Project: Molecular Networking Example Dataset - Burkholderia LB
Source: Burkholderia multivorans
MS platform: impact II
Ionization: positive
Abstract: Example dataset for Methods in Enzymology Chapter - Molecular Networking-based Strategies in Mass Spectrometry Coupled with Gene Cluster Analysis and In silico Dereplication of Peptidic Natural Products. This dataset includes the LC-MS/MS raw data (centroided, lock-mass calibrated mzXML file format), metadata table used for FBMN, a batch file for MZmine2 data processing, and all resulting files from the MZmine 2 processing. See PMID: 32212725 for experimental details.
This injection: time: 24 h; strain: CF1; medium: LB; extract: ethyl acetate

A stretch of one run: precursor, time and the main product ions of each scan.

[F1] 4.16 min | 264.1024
219.091;100 / 160.051;42 / 120.080;27.

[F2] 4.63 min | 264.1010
264.102;100 / 262.097;39 / 91.054;16 / 120.080;14 / 169.056;14 / 142.040;9 / 136.006;8.

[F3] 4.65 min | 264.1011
262.097;100 / 264.101;86 / 217.076;26 / 91.054;11 / 120.080;10 / 160.051;8.

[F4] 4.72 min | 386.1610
264.101;100 / 283.075;16 / 120.080;6 / 319.096;5.

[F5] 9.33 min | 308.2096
299.204;100 / 253.215;93 / 97.102;71 / 81.070;48.

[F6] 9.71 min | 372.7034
292.201;100 / 209.128;89 / 125.070;13.

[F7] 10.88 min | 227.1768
150.055;100 / 95.086;10 / 81.070;7 / 93.070;4 / 122.061;3 / 109.101;3.

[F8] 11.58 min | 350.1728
136.052;100 / 124.112;48 / 350.172;48 / 138.049;24 / 74.060;4.

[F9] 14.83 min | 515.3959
350.257;100 / 231.143;40 / 515.395;37 / 112.028;31 / 387.242;20 / 295.194;19 / 131.001;15 / 313.205;13 / 331.215;10 / 240.148;6 / 95.085;5 / 71.085;2.

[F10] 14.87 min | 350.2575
350.256;100 / 131.001;38 / 295.193;33 / 313.204;25 / 231.142;12.

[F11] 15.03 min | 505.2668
136.052;100 / 505.268;41 / 138.049;16 / 218.131;4 / 81.070;3.

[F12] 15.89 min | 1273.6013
637.305;100 / 1273.603;43 / 581.242;40 / 638.308;35.
